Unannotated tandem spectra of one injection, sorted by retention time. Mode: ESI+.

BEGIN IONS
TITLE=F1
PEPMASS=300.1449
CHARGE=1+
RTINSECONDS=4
282.2495 100
283.1690 77
254.3133 20
257.2334 19
227.0361 18
226.2309 14
281.0927 12
242.0669 10
240.9461 9
156.9763 8
END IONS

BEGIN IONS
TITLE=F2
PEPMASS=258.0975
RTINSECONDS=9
241.1972 100
240.1845 99
223.0538 54
239.2976 53
200.0246 47
160.0502 40
185.1811 30
121.0894 26
144.0284 25
186.2185 17
END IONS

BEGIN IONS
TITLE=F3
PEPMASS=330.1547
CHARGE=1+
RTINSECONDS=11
185.9953 100
211.0656 91
244.9465 85
313.0912 81
270.0504 55
312.2029 52
129.0757 35
145.0754 34
207.1534 33
303.2069 32
END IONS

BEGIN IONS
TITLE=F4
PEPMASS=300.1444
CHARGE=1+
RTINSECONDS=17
300.1485 100
282.1479 17
283.2049 11
264.0930 4
254.2997 4
281.3476 3
213.0663 3
265.1882 3
236.2270 3
136.9196 2
END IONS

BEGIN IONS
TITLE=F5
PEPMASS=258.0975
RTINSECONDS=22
240.2377 100
241.0480 98
168.1892 71
145.0671 61
216.9887 61
57.0130 34
226.1169 29
219.9513 25
229.2584 18
126.0242 16
END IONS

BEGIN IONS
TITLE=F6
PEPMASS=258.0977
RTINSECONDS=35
241.0446 100
240.2053 43
216.9650 24
173.0016 13
198.1151 11
228.2727 11
239.0987 11
184.2052 10
201.0876 9
157.0098 8
END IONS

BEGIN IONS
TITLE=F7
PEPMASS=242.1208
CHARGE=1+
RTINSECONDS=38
225.2277 100
224.2639 68
182.1121 35
183.1419 31
200.9954 29
157.0329 22
199.2018 19
183.9644 19
200.1584 18
168.1910 18
END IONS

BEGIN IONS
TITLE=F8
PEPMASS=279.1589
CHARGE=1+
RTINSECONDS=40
149.0231 100
220.9699 6
229.9238 5
END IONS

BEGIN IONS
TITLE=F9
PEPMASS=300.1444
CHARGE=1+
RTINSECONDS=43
282.0938 100
283.1877 92
270.1339 30
240.0513 27
195.0747 21
199.1229 12
215.0558 10
123.1453 10
165.0168 10
255.2373 10
END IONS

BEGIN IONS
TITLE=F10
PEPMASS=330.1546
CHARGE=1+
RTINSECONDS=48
312.7524 100
244.9708 99
211.0073 85
311.7177 72
258.1664 48
270.0400 47
273.0817 46
270.9761 46
286.9678 39
164.9769 39
END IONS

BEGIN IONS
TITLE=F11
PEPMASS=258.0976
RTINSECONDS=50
241.1760 100
240.2029 92
217.0193 91
198.0205 67
185.9356 43
173.9221 32
181.0130 26
89.1077 25
232.0039 24
96.0736 22
END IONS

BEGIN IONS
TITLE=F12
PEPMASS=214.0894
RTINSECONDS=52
196.0637 100
157.0956 39
152.9370 37
121.0797 29
168.2046 28
158.0838 28
197.0468 25
155.0244 24
131.1204 16
154.0106 11
END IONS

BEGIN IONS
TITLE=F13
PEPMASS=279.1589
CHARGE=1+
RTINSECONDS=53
149.0232 100
220.9715 4
END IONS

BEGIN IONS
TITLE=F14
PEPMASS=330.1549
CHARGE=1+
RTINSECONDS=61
210.9910 100
312.2016 84
244.8354 53
269.7809 48
272.0665 47
313.1948 31
207.1774 30
303.1952 23
286.1063 20
284.3065 20
END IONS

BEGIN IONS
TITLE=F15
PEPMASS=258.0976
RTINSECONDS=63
241.2273 100
240.1530 78
118.1219 41
198.9342 18
223.1546 17
213.1966 15
135.1571 13
216.7499 12
168.0975 11
184.1684 10
END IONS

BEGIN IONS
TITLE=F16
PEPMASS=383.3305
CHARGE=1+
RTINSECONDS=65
365.2115 100
284.8691 25
322.8757 25
247.2299 18
327.1390 13
324.8916 13
81.1082 11
163.1940 10
338.9504 10
271.3322 8
END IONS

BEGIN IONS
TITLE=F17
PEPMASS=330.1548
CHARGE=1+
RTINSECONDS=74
312.1704 100
244.9439 89
313.0461 88
210.9866 87
186.0612 65
272.1497 47
248.8168 41
269.9958 37
254.0130 36
302.2307 29
END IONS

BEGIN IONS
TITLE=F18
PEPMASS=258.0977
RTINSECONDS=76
240.1738 100
241.2133 71
215.0427 49
226.1471 40
216.8393 37
195.0895 36
199.8346 31
239.1848 25
201.2206 24
197.2187 16
END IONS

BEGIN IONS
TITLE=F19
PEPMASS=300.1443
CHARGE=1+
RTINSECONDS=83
282.3175 100
283.0790 44
240.2321 31
272.3089 14
258.0852 12
240.9833 10
247.2231 9
254.2494 9
180.9951 8
242.0692 8
END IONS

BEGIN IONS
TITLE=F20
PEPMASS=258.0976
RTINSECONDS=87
241.2221 100
240.0497 84
197.9728 62
215.1090 42
223.2706 29
197.0303 25
199.0952 25
89.0278 24
186.1129 23
128.9790 21
END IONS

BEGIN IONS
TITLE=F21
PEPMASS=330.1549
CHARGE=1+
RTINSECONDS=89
186.1343 100
244.9740 85
313.2168 69
210.9980 67
145.1734 38
258.2623 34
270.9348 31
312.2687 30
269.9833 30
288.9163 29
END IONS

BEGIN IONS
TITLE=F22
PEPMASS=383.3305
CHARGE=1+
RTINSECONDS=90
365.1950 100
322.8960 31
325.0953 20
284.8814 19
323.7464 14
163.1617 12
338.9728 11
257.0042 10
253.1988 9
175.2162 8
END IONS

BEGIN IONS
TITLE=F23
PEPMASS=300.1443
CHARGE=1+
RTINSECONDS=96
300.1461 100
283.1553 16
282.1794 15
241.9970 6
200.2260 4
213.8549 4
258.9988 3
247.2592 3
258.2526 3
241.0700 3
END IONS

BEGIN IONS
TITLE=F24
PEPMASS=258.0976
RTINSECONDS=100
217.0032 100
241.1081 97
168.0452 60
198.2058 52
239.1921 51
240.1490 42
186.2372 36
225.2745 35
138.1074 25
216.1498 22
END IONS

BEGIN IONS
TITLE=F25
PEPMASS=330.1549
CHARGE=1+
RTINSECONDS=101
330.1575 100
244.8764 25
272.0414 20
186.0092 15
312.3091 13
311.3636 9
211.0633 9
248.1931 9
293.8363 8
257.8878 8
END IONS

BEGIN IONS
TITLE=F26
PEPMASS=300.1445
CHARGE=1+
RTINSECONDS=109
282.2249 100
240.1800 51
242.0663 45
241.0811 45
283.1715 42
199.1296 32
265.0939 26
257.0894 25
257.7630 23
225.9773 21
END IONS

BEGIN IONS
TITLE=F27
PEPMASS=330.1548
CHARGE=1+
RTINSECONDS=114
210.9647 100
313.1080 91
186.1343 72
312.1912 64
272.1020 58
270.1703 53
244.9511 49
207.1490 34
253.1789 32
256.2042 27
END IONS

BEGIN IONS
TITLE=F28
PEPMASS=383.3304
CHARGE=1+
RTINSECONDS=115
365.1956 100
366.2472 23
322.9493 23
325.1209 18
298.9054 17
284.8153 9
175.1547 9
261.2293 9
163.2017 8
157.0893 8
END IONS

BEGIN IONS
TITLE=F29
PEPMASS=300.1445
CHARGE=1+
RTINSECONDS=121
283.2198 100
282.1841 58
254.0979 25
242.1085 23
256.0279 23
225.0435 19
200.1520 18
240.9284 17
240.0895 17
169.0403 15
END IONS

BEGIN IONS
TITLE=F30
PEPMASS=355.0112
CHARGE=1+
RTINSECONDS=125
309.0868 100
337.0854 49
294.9562 30
293.0810 27
279.1182 15
311.0859 11
235.1018 10
256.8768 5
338.0851 5
281.1466 5
END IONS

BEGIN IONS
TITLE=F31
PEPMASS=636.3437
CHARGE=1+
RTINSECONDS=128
619.3323 100
601.2719 23
573.3362 13
323.1406 6
618.6944 6
235.0564 5
367.2216 4
517.2301 4
END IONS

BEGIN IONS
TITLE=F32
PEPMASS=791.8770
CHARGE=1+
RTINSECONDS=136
773.8237 100
572.8266 18
700.7496 15
686.7277 11
558.8469 8
718.7737 5
END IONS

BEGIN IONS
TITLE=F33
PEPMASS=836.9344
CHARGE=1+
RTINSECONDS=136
572.9014 100
558.8856 94
531.8985 47
527.8663 45
444.9889 33
413.9705 30
541.8831 30
372.9677 27
545.9147 22
645.9546 19
END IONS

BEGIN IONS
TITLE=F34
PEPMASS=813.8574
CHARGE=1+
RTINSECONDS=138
796.6054 100
686.0513 96
778.4658 19
795.4907 6
660.5464 6
752.5756 5
725.4993 5
344.1556 5
END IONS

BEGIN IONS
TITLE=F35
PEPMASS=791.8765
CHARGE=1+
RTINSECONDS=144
773.8283 100
572.8310 18
700.7435 14
686.7458 10
558.8529 9
718.8654 5
END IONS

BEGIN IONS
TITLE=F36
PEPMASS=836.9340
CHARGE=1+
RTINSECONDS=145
572.9012 100
558.8854 91
531.8985 42
527.8660 40
444.9888 35
541.8831 30
413.9697 28
372.9675 28
645.9534 21
545.9146 20
END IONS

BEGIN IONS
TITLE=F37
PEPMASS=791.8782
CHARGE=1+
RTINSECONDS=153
773.8681 100
572.8740 18
700.8135 12
686.7281 11
558.8330 9
718.9102 5
END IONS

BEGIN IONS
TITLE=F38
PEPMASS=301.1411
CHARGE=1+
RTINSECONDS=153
255.1127 100
245.0786 53
283.1072 17
269.1362 16
241.0958 15
END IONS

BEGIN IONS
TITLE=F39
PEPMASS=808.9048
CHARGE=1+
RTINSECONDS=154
791.9353 100
726.9824 83
644.9124 20
517.9972 20
721.9164 19
425.8339 16
792.7161 11
790.7212 9
773.4007 7
798.3655 7
END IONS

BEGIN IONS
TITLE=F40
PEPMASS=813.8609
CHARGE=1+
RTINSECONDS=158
796.4855 100
685.9587 56
784.7751 12
791.5467 12
768.4933 12
731.1314 10
732.1663 10
795.5859 9
767.4504 7
764.4668 7
END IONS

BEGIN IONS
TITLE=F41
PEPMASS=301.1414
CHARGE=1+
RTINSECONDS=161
301.1449 100
255.1124 2
245.0781 1
269.1360 1
END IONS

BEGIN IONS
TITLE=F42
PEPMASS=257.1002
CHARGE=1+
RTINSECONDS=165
159.0724 100
240.1800 31
239.1015 13
197.0146 5
END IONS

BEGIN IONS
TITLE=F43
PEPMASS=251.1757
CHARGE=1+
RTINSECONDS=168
130.0840 100
86.1044 64
117.0539 16
233.0667 10
175.1940 10
129.0150 6
END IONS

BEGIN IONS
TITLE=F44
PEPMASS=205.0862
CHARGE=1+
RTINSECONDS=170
149.0433 100
187.1495 25
133.1533 16
188.0479 11
163.9953 6
151.1382 6
159.1731 6
177.0236 5
END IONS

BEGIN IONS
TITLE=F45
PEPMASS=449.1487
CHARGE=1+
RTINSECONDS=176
393.0858 100
337.0233 55
260.9918 17
128.9533 17
328.8333 12
156.9482 8
164.9217 7
329.1130 6
END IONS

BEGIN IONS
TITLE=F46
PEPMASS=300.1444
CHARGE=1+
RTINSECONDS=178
283.1728 100
282.2462 23
227.1261 20
281.3306 9
END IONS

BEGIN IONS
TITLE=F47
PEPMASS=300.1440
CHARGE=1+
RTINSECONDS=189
283.1361 100
241.1768 39
282.1897 29
99.1351 19
242.1411 15
257.9611 10
240.1862 9
254.2074 9
268.9042 9
281.1221 9
END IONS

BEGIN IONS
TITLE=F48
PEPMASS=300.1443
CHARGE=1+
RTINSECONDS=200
300.1428 100
283.1895 34
282.2941 30
258.3186 11
281.3479 10
228.9207 5
254.0897 4
182.0410 4
171.0815 3
265.1331 3
END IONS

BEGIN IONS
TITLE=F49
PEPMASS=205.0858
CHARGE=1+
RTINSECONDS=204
205.0874 100
164.9207 91
178.9604 29
148.0757 15
160.9524 13
99.9124 12
187.1126 12
189.1442 11
113.9202 10
130.1525 10
END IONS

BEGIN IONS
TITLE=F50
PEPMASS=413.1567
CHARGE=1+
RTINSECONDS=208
394.8981 100
352.8801 45
301.2412 38
355.1931 38
255.1651 24
329.0806 22
396.3269 20
331.0728 19
269.2263 17
341.1114 16
END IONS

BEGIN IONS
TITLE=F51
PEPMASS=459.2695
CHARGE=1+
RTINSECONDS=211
398.9544 100
441.2299 98
301.2279 72
442.2065 57
414.9507 53
401.0173 47
375.0388 38
343.2521 36
450.7552 32
361.0222 30
END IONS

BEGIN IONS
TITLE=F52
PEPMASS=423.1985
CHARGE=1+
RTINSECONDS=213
405.0754 100
423.2028 52
414.7844 43
382.1753 33
273.1482 23
363.1096 22
133.0264 15
364.9209 13
386.8678 10
337.9970 9
END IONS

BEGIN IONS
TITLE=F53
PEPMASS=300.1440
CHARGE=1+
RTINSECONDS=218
283.2266 100
282.2825 50
272.2949 35
240.8234 17
253.9730 15
225.2662 11
258.1681 10
170.9983 9
168.1552 8
172.0213 8
END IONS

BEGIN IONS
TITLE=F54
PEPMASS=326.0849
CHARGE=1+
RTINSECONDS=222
308.2249 100
307.1887 26
309.2125 21
267.2596 10
266.3043 9
290.1029 9
262.1529 8
291.0238 8
281.2886 6
194.1682 5
END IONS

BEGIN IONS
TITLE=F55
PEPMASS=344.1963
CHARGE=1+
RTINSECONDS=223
284.1929 100
262.8977 77
285.1947 39
164.1506 27
280.9079 24
199.1336 22
260.8789 20
161.9698 17
133.8270 16
113.8684 15
END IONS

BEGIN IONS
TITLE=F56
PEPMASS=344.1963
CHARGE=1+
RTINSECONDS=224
327.2651 100
284.2339 99
272.1990 70
286.1292 61
326.2797 61
271.1576 27
262.9756 27
285.1383 22
254.2554 10
308.0663 10
END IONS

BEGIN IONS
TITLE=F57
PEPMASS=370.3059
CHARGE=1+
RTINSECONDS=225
334.2606 100
243.2907 33
189.2253 29
161.1679 27
234.2551 24
244.2922 24
233.2914 19
147.1705 18
352.3942 18
259.2541 18
END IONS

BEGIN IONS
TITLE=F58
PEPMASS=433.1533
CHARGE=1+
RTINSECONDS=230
377.0648 100
320.9613 37
335.1388 35
279.0601 31
244.9283 13
215.0994 11
222.9953 10
415.2704 10
271.2675 7
416.2325 6
END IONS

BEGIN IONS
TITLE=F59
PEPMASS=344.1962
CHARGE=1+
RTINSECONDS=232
262.8982 100
284.1926 74
128.9525 49
246.1257 31
106.0873 30
199.8394 29
280.1283 29
END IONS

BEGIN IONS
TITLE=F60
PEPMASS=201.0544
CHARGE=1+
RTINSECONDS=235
159.9169 100
142.0989 12
183.0910 10
141.1636 8
174.1663 7
155.1734 6
121.0081 6
184.2013 5
173.0466 4
END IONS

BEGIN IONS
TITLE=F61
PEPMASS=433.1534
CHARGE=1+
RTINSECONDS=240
377.1297 100
320.9859 38
335.1429 31
279.1461 27
415.2726 23
397.2787 13
215.1064 12
244.9608 11
416.3028 9
223.0787 9
END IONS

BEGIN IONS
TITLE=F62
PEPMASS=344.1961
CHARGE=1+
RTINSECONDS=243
285.2065 100
262.8993 41
284.1920 37
183.1729 13
114.1409 13
252.0795 13
154.1899 12
182.1651 12
129.9648 12
END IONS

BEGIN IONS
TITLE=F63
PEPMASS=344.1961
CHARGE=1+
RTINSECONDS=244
327.2350 100
285.1951 97
286.1857 50
326.3431 32
284.1780 22
327.8849 7
286.9276 7
283.2742 6
86.0948 4
149.9176 4
END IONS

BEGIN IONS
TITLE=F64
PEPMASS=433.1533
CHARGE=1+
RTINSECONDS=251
377.0592 100
321.0522 39
335.1237 30
279.1480 29
415.2539 17
244.9359 12
215.0580 12
222.9978 11
397.2308 9
271.2002 7
END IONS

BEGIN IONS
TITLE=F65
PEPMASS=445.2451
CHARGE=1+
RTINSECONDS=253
445.2436 100
387.1334 53
300.1474 32
359.0284 31
341.0210 26
128.9528 25
343.1258 22
371.1447 21
292.3377 19
220.9798 19
END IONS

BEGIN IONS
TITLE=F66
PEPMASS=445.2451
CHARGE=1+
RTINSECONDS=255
429.1168 100
427.1908 41
428.0461 22
387.1782 17
385.1214 13
362.8379 12
409.2445 11
333.2255 10
347.2516 6
399.2597 6
END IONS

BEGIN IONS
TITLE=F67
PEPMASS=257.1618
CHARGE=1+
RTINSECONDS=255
257.1624 100
214.9529 1
98.9752 1
159.0803 1
END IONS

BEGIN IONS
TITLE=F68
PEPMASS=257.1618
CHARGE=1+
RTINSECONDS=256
239.2448 100
197.0864 40
240.2773 31
229.1380 22
159.1973 19
169.1795 16
185.1945 15
198.8569 15
155.1958 9
88.1029 8
END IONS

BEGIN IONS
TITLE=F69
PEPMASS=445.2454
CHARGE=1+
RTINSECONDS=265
429.0980 100
387.1630 31
333.2693 15
428.3136 15
389.2473 14
426.8134 14
399.4019 13
385.1005 11
436.7991 11
362.9356 7
END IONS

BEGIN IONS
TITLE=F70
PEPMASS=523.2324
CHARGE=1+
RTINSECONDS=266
465.1906 100
463.1169 52
447.4547 48
371.2556 32
504.5946 28
210.9951 20
505.4146 19
357.2486 17
464.3275 12
425.2052 12
END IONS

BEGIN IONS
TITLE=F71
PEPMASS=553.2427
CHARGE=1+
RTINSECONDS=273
495.1961 100
493.1488 16
544.0875 14
535.4269 12
371.2668 10
513.1160 10
471.1940 8
387.1724 7
494.5052 6
545.0903 6
END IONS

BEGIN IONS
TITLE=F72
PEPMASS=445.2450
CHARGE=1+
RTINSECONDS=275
428.9663 100
387.1866 46
427.4005 31
389.3187 16
385.0983 15
404.1893 14
436.8370 14
332.8510 13
369.1728 13
426.3596 13
END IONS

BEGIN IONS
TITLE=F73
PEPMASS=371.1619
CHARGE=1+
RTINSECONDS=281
371.1659 100
299.1950 38
353.2777 25
315.1991 12
343.2154 5
297.1029 5
314.1356 4
355.0439 4
311.3471 4
281.2412 3
END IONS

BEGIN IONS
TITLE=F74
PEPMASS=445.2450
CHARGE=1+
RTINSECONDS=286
429.1030 100
389.1231 96
427.2943 54
387.1754 34
428.2119 18
401.3235 15
437.1003 11
333.0466 10
404.3399 9
399.0927 8
END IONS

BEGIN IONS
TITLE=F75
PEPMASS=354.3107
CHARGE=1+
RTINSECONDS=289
336.2869 100
337.2589 66
354.3055 63
103.1005 47
175.1337 45
280.0443 27
309.3471 23
266.9750 22
295.0558 16
229.1879 15
END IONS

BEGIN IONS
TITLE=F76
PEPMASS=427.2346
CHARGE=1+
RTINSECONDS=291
333.9667 100
315.3094 31
185.0850 19
334.7402 18
409.3196 15
269.2451 14
410.3876 11
297.3318 6
END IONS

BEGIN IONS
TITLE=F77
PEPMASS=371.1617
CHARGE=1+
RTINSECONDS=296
311.1894 100
315.1375 55
209.1864 26
312.2520 20
85.0238 18
191.1655 13
354.9302 7
353.1842 7
241.1547 5
259.2081 5
END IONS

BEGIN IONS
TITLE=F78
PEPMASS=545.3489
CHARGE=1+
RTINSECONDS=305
478.2995 100
444.9692 19
485.0628 16
488.1031 10
479.1022 8
527.0648 7
444.2330 6
487.1587 5
371.2146 4
END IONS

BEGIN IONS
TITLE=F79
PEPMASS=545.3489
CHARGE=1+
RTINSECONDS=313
478.3224 100
479.0809 10
445.3645 6
472.4932 4
END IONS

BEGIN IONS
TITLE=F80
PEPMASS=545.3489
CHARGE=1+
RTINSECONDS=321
478.2547 100
444.8836 93
444.1195 38
458.9431 16
479.1034 12
459.8929 7
527.2687 7
462.8176 6
472.5250 5
446.0504 5
END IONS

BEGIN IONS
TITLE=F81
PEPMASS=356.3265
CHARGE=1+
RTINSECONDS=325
347.3845 100
339.1941 43
338.0347 42
297.0895 34
318.3648 32
273.8682 21
320.3874 16
255.0999 15
300.2266 15
314.7491 14
END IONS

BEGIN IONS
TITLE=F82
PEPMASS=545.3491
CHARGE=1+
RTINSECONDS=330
445.3246 100
459.4341 84
458.7075 36
436.1171 19
446.2770 18
436.8558 13
485.1170 10
536.1593 10
460.6794 8
486.9821 7
END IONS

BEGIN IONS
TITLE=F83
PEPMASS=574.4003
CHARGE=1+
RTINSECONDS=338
481.1247 100
557.4227 87
524.8000 82
556.4409 69
512.2513 58
488.3264 42
520.6434 35
416.2720 31
565.0555 28
487.3631 21
END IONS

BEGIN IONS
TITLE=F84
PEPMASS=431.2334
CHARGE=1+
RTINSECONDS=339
375.1716 100
319.1089 69
263.0465 15
END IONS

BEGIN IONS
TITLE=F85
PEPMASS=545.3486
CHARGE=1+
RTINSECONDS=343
536.2629 100
482.9597 41
445.5251 40
536.9600 34
528.4446 26
326.1285 24
487.3187 24
321.0090 18
436.7672 17
489.1926 15
END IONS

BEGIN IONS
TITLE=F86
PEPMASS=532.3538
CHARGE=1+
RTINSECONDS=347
487.2737 100
431.2038 24
515.3701 13
END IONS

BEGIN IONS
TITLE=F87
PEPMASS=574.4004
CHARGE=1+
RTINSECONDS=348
556.4062 100
557.3361 32
488.3634 16
467.5497 15
487.3577 14
507.7031 8
555.4725 7
524.7789 6
514.1122 6
502.7600 6
END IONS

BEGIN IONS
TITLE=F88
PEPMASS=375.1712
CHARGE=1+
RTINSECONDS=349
319.1095 100
375.1724 62
263.0470 50
END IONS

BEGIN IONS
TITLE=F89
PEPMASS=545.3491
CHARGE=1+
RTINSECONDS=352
526.4126 100
528.2547 62
527.3246 57
537.0041 36
485.1613 30
183.9775 30
469.1395 29
451.2583 24
444.9012 21
459.8416 20
END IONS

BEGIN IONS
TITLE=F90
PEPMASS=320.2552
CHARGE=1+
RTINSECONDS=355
263.0798 100
264.0201 33
END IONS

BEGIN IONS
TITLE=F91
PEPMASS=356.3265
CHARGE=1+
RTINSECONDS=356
347.3656 100
264.7534 65
338.3083 62
339.0126 58
350.2742 36
273.7708 32
283.2104 23
268.0147 23
232.0697 17
348.1903 17
END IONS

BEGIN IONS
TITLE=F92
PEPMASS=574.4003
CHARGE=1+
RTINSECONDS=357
133.0858 100
177.1118 29
102.0673 27
134.0891 14
124.0804 13
432.2329 10
376.1714 8
155.0981 7
221.1404 6
131.0697 6
END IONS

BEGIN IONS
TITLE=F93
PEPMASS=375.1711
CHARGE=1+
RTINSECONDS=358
319.1094 100
375.1723 63
263.0469 51
320.1134 5
END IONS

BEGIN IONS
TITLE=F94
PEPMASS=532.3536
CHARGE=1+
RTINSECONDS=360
487.2283 100
431.1710 25
515.3397 5
END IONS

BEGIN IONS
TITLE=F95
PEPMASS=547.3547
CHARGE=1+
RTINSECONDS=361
529.3911 100
530.4033 78
528.4836 23
538.3250 17
486.5861 17
487.3998 16
363.3295 13
320.2882 12
251.8524 12
488.3401 11
END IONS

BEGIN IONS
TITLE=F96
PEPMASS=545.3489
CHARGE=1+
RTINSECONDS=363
478.6952 100
472.2875 54
483.2736 35
536.6418 14
452.2162 14
474.7871 10
517.4396 10
526.5832 9
463.7583 7
433.1705 6
END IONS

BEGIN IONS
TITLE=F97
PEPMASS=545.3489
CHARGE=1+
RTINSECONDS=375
487.3115 100
478.3423 90
491.8908 60
527.2941 56
485.0759 31
184.0754 27
536.5924 26
488.1426 19
472.2230 19
371.4435 17
END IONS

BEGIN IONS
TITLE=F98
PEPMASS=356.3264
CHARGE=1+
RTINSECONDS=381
320.2558 100
286.0097 94
267.9994 87
285.0096 66
266.9984 54
227.1267 21
133.0845 11
165.0915 10
340.0340 9
126.8312 7
END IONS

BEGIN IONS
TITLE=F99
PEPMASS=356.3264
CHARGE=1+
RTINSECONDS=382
320.2308 100
227.1093 93
339.3645 78
267.0256 31
268.0109 28
347.1406 24
347.7928 15
337.3693 14
296.0670 11
269.0120 8
END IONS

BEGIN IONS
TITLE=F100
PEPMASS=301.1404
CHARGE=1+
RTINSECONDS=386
283.1917 100
265.1555 26
284.2209 13
244.9772 8
247.2445 4
241.0691 4
END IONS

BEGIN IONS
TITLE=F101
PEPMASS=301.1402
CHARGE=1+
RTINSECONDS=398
283.2533 100
255.2144 54
265.1916 38
282.3170 36
245.1697 36
240.2179 20
173.1449 20
284.2550 16
241.0577 10
266.3080 7
END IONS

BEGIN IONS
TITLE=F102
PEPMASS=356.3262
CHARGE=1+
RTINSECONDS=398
320.2556 100
END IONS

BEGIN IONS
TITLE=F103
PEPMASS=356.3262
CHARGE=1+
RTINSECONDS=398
320.2356 100
338.1634 11
339.1136 10
320.8822 5
END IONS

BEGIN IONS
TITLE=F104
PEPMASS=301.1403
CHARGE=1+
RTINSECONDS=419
282.2997 100
228.1927 80
283.1955 50
227.2606 30
245.1827 25
241.2116 14
255.2140 13
229.2428 12
246.2504 12
259.1514 11
END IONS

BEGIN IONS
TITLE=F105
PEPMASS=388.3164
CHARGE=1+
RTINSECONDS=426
371.1681 100
388.3222 31
370.0598 17
347.3650 12
328.1826 10
346.6885 9
343.1340 7
342.1693 6
330.1331 4
316.2316 4
END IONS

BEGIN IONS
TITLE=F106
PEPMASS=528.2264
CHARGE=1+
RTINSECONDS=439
510.3134 100
472.1059 87
378.2002 72
466.2116 38
484.2232 34
387.2617 32
241.1968 30
448.2460 27
433.1303 21
322.1344 18
END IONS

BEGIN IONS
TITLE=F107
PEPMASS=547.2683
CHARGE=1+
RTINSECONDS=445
184.0731 100
104.1068 44
185.0770 12
133.0851 9
437.2026 9
528.3399 7
146.9805 7
433.1563 6
133.8578 4
154.8976 4
END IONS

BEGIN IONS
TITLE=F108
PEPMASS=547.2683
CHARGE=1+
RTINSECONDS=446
529.4287 100
528.3869 98
530.4039 39
184.0912 25
487.3843 17
491.2750 7
486.1270 6
495.5839 5
END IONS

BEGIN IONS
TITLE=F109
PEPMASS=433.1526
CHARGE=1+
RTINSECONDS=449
377.0466 100
335.1364 33
321.0232 30
279.0883 30
244.9965 12
326.6742 12
215.0967 11
223.0469 9
271.2004 6
END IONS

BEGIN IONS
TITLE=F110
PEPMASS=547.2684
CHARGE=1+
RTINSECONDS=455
529.3414 100
487.2105 66
528.3175 50
293.1063 41
530.3468 41
491.2393 26
488.2316 15
486.1671 15
184.0304 14
465.1801 7
END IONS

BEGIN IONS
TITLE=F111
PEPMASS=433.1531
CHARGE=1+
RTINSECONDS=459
377.0497 100
416.3345 69
326.6801 64
335.1114 47
320.9722 41
279.1764 31
415.2550 27
171.1008 25
424.7014 20
280.7214 18
END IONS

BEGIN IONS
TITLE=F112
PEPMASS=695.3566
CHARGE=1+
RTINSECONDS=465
659.2804 100
637.3527 92
686.5857 53
677.4325 30
660.3787 29
678.5012 25
656.6904 22
593.1788 21
652.6307 21
591.1257 19
END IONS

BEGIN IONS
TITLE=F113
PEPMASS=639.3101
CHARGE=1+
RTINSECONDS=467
583.2482 100
582.2454 46
527.1860 31
526.1833 22
639.3113 15
394.0896 10
395.0915 7
393.0863 7
337.0236 5
525.1778 5
END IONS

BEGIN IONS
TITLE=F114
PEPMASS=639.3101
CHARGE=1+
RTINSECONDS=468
582.3633 100
583.2507 63
581.5191 17
END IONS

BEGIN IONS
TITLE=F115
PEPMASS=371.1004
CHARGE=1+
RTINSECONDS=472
266.9987 100
285.0093 100
355.0697 58
281.0509 17
149.0447 8
299.0614 7
339.0383 5
268.9781 4
END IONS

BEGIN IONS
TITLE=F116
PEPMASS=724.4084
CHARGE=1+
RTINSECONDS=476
325.2653 100
638.3022 97
706.4621 88
639.4192 72
663.3351 39
326.2296 33
637.3287 32
707.4915 31
665.2935 30
659.3354 28
END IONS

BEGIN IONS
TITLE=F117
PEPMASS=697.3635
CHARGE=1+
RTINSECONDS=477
325.2117 100
525.1573 11
615.0651 10
659.2877 10
516.9141 8
413.0023 7
214.8200 6
600.2707 6
242.7449 6
491.9782 6
END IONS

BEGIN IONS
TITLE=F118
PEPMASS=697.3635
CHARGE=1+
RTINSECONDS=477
639.4506 100
325.3133 84
637.4518 74
679.6007 23
638.4964 21
636.4358 17
659.4943 15
680.5095 13
661.3214 13
688.5140 8
END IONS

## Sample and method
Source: Homo sapiens
Material: plasma
Extract: modified Folch chloroform/methanol
Method: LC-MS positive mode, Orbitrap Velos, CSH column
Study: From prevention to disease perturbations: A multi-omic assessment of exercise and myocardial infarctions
